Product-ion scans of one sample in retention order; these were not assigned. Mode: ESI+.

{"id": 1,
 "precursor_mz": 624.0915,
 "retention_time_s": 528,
 "mz_values": [117.0945, 133.0896, 175.1366, 233.1779, 371.2428, 389.2521, 437.2379, 447.2925, 491.3116, 505.3299, 611.3582, 621.4107, 622.0276, 622.4219],
 "intensity_values": [60, 33, 59, 27, 30, 80, 33, 74, 28, 45, 32, 36, 100, 39]}

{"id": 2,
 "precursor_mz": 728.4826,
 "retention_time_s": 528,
 "mz_values": [117.0950, 157.1089, 175.1367, 233.1788, 331.2127, 389.2185, 389.2509, 447.2604, 447.2900, 505.3292, 563.3418, 621.3757, 699.4718, 728.4799],
 "intensity_values": [7, 3, 5, 3, 2, 3, 5, 3, 4, 3, 4, 3, 3, 100]}

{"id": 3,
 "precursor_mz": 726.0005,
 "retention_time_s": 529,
 "mz_values": [117.0575, 117.0942, 175.1369, 233.1782, 389.2179, 389.2501, 447.2602, 447.2942, 505.3053, 679.4264, 699.4879, 699.9871, 722.4924, 723.1290],
 "intensity_values": [28, 100, 64, 68, 30, 51, 41, 44, 30, 35, 28, 29, 44, 35]}

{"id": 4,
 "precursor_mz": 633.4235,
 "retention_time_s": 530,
 "mz_values": [87.0494, 103.0425, 115.0795, 117.0954, 175.1356, 389.2562, 396.1310, 447.2945, 505.3287, 525.3584, 630.0704, 630.4043, 630.7398, 631.4025],
 "intensity_values": [25, 46, 29, 49, 45, 29, 18, 37, 19, 19, 65, 100, 56, 34]}

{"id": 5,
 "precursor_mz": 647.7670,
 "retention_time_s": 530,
 "mz_values": [99.0840, 117.0955, 157.1275, 175.1345, 389.2561, 505.3257, 563.3708, 585.7238, 644.4001, 644.7552, 645.0806, 645.4211, 645.7509, 646.0651],
 "intensity_values": [31, 33, 31, 57, 26, 23, 20, 25, 21, 100, 75, 53, 50, 23]}

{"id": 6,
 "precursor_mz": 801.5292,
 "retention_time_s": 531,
 "mz_values": [99.0844, 117.0944, 157.1078, 175.1358, 186.1280, 233.1774, 389.2521, 447.2916, 505.3316, 563.3771, 593.3534, 709.4399, 767.4815, 801.5273],
 "intensity_values": [4, 4, 3, 7, 3, 3, 4, 4, 3, 3, 3, 3, 4, 100]}

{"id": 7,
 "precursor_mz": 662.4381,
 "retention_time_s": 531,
 "mz_values": [99.0858, 103.0424, 117.0945, 175.1356, 313.2018, 389.2499, 447.2945, 505.3271, 659.4320, 659.6996, 659.7652, 660.0972, 660.4351, 660.7660],
 "intensity_values": [11, 10, 18, 13, 9, 13, 14, 11, 100, 14, 91, 65, 31, 14]}

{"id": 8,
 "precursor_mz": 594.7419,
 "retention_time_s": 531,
 "mz_values": [103.0438, 117.0950, 175.1384, 233.1747, 349.1859, 389.2541, 390.2569, 447.2910, 505.3348, 563.3709, 564.3803, 591.3789, 592.1341, 592.3758],
 "intensity_values": [41, 100, 39, 33, 25, 54, 26, 62, 49, 55, 30, 34, 31, 26]}

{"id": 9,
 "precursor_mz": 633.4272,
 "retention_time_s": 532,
 "mz_values": [103.0414, 117.0946, 133.0921, 157.1262, 175.1365, 389.2525, 447.2939, 505.3333, 563.3807, 630.0661, 630.4082, 630.7470, 631.0741, 631.3984],
 "intensity_values": [44, 100, 48, 38, 68, 54, 63, 42, 41, 62, 83, 73, 36, 69]}

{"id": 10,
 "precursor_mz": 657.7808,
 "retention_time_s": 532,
 "mz_values": [99.0842, 117.0960, 133.0921, 157.1281, 175.1384, 233.1780, 389.2510, 447.2896, 491.2968, 505.3324, 600.4072, 654.7593, 655.0915, 655.4283],
 "intensity_values": [50, 79, 93, 33, 85, 35, 55, 79, 32, 48, 39, 100, 67, 65]}

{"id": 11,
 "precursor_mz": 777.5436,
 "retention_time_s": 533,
 "mz_values": [99.0852, 103.0432, 108.0913, 117.0946, 157.1268, 175.1370, 186.1282, 233.1770, 389.2542, 447.2941, 491.2878, 505.3379, 563.3756, 607.3710],
 "intensity_values": [43, 38, 35, 96, 57, 100, 32, 48, 62, 59, 37, 45, 36, 36]}

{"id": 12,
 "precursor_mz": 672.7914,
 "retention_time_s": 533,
 "mz_values": [115.0790, 117.0948, 133.0890, 157.1267, 175.1357, 389.2546, 447.2924, 505.3364, 563.3737, 669.4427, 669.7675, 669.9509, 670.4568, 670.9593],
 "intensity_values": [6, 16, 6, 6, 9, 5, 9, 8, 10, 16, 10, 16, 100, 76]}

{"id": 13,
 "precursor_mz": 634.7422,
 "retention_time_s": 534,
 "mz_values": [115.0797, 117.0944, 157.1083, 157.1263, 175.1359, 313.2006, 389.2531, 407.1895, 447.2947, 505.3249, 563.3796, 621.4227, 631.0770, 634.7421],
 "intensity_values": [7, 16, 6, 6, 10, 6, 11, 6, 11, 7, 10, 7, 6, 100]}

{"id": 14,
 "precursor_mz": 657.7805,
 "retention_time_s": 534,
 "mz_values": [117.0944, 133.0914, 175.1374, 177.1132, 313.2019, 389.2560, 447.2921, 505.3365, 563.3762, 621.4206, 654.4224, 654.7586, 655.0832, 655.4260],
 "intensity_values": [100, 62, 71, 40, 34, 59, 65, 51, 55, 37, 56, 83, 66, 73]}

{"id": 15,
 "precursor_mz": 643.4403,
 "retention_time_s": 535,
 "mz_values": [103.0435, 117.0958, 175.1374, 313.2060, 389.2477, 447.2974, 491.3035, 505.3362, 563.3730, 621.4169, 640.0899, 640.4136, 641.4387, 641.9308],
 "intensity_values": [34, 100, 69, 32, 34, 60, 32, 36, 46, 38, 35, 69, 40, 42]}

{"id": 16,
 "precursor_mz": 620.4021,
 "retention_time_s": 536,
 "mz_values": [117.0949, 175.1371, 233.1799, 313.1943, 363.1585, 389.2532, 396.2295, 421.2049, 447.2945, 454.2671, 483.2875, 505.3346, 595.3320, 620.3995],
 "intensity_values": [7, 10, 6, 6, 4, 9, 5, 5, 13, 6, 5, 9, 7, 100]}

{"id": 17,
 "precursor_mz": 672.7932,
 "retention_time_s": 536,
 "mz_values": [87.0492, 115.0790, 117.0960, 133.0888, 175.1371, 447.2944, 505.3370, 669.0997, 669.4382, 669.7627, 669.9457, 670.1019, 670.4597, 670.9553],
 "intensity_values": [13, 17, 26, 17, 22, 18, 12, 50, 84, 37, 14, 18, 100, 60]}

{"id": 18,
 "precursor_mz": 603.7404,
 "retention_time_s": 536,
 "mz_values": [87.0492, 115.0780, 117.0961, 313.2021, 331.2105, 389.2528, 447.2963, 519.3194, 563.3828, 600.3826, 600.7346, 601.0603, 601.4008, 601.7228],
 "intensity_values": [27, 35, 38, 33, 32, 53, 52, 34, 28, 26, 100, 74, 86, 27]}

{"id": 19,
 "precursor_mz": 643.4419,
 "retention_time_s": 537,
 "mz_values": [89.0636, 117.0944, 133.0899, 157.1252, 175.1369, 177.1168, 371.2402, 389.2527, 447.2973, 505.3394, 563.3799, 640.0797, 640.4116, 640.9108],
 "intensity_values": [39, 100, 65, 38, 70, 39, 42, 53, 74, 88, 55, 57, 84, 41]}

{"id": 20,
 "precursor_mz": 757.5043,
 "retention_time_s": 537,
 "mz_values": [117.0947, 157.1084, 157.1266, 175.1365, 186.1284, 233.1773, 389.2567, 447.2974, 505.3346, 563.3637, 621.4097, 679.4286, 737.4731, 757.5039],
 "intensity_values": [8, 4, 4, 9, 4, 3, 6, 6, 3, 4, 4, 4, 4, 100]}

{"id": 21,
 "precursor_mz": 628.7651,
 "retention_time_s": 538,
 "mz_values": [117.0954, 175.1382, 223.0680, 225.0457, 285.0125, 299.0648, 355.0729, 356.0738, 357.0723, 359.0316, 371.1042, 447.2899, 505.3359, 625.7434],
 "intensity_values": [21, 19, 69, 26, 43, 63, 100, 44, 17, 23, 30, 15, 17, 14]}

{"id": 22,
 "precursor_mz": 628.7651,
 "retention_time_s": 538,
 "mz_values": [117.0943, 175.1360, 223.0667, 224.0676, 225.0472, 285.0114, 299.0649, 355.0731, 356.0722, 357.0724, 359.0327, 389.2530, 447.2978, 625.3835],
 "intensity_values": [17, 15, 63, 18, 32, 44, 63, 100, 36, 28, 37, 21, 21, 14]}

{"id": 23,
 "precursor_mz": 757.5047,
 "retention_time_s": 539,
 "mz_values": [117.0951, 157.1253, 175.1359, 186.1267, 233.1766, 389.2551, 447.2597, 447.2960, 467.3141, 505.3430, 563.3788, 621.4201, 737.4996, 757.5029],
 "intensity_values": [12, 6, 10, 6, 6, 7, 5, 7, 6, 5, 6, 5, 5, 100]}

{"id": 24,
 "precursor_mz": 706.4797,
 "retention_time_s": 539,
 "mz_values": [87.0488, 99.0841, 115.0809, 117.0953, 133.0908, 157.1281, 175.1371, 177.1163, 233.1784, 699.1003, 699.4296, 703.4584, 703.7899, 704.1235],
 "intensity_values": [37, 36, 50, 100, 89, 36, 72, 39, 43, 38, 38, 85, 61, 38]}

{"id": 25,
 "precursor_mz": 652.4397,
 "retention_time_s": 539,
 "mz_values": [99.0832, 117.0954, 175.1368, 313.1995, 447.3000, 590.7393, 630.4114, 648.9307, 649.1915, 649.4179, 649.7549, 650.0851, 650.4158, 650.7460],
 "intensity_values": [32, 62, 24, 24, 30, 27, 24, 34, 31, 100, 79, 65, 38, 26]}

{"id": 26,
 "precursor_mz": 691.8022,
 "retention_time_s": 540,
 "mz_values": [87.0483, 115.0785, 117.0949, 133.0911, 157.1269, 175.1359, 177.1175, 447.2935, 505.3331, 563.3797, 634.4211, 688.7795, 689.1125, 689.4450],
 "intensity_values": [38, 38, 100, 67, 41, 58, 33, 57, 48, 34, 35, 70, 43, 44]}

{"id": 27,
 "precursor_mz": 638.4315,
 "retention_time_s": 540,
 "mz_values": [87.0483, 117.0945, 133.0909, 175.1387, 177.1167, 233.1786, 447.2969, 505.3346, 617.4106, 635.0804, 635.1500, 635.4103, 636.0789, 636.1481],
 "intensity_values": [98, 66, 42, 48, 34, 38, 34, 37, 36, 100, 46, 85, 34, 41]}

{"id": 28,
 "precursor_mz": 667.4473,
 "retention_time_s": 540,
 "mz_values": [103.0422, 115.0788, 117.0966, 157.1275, 175.1368, 389.2577, 505.3375, 621.4224, 664.1039, 664.4405, 664.7734, 665.1067, 665.1699, 665.4437],
 "intensity_values": [12, 12, 23, 12, 21, 12, 14, 13, 69, 100, 50, 37, 9, 20]}

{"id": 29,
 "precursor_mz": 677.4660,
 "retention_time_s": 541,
 "mz_values": [87.0474, 89.0637, 99.0840, 115.0802, 117.0945, 133.0903, 157.1249, 175.1359, 177.1155, 389.2524, 505.3342, 674.1022, 674.4409, 674.7692],
 "intensity_values": [28, 30, 37, 30, 61, 48, 33, 49, 36, 29, 34, 52, 100, 50]}

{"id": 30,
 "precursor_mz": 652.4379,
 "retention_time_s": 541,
 "mz_values": [87.0471, 103.0436, 117.0954, 175.1378, 331.2169, 389.2525, 447.2939, 621.4220, 648.9443, 649.0778, 649.4260, 649.7535, 650.0933, 650.4204],
 "intensity_values": [18, 19, 46, 30, 19, 20, 33, 17, 23, 23, 100, 57, 46, 31]}

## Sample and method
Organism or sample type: Mus musculus
MS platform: impact
Study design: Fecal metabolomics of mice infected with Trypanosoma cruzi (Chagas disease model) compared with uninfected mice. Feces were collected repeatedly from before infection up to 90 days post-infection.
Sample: extract: 50% methanol; infection phase: post; material: feces; method: LC-MS C18 positive ESI, maXis Impact; latitude and longitude as deposited: 32.84 N, 117.26 W; health: Chagas disease (infected); treatment: Trypanosoma cruzi infection (CL+Luc); time: day 21 post-infection
Keywords: Chagas, fecal, Trypanosoma cruzi
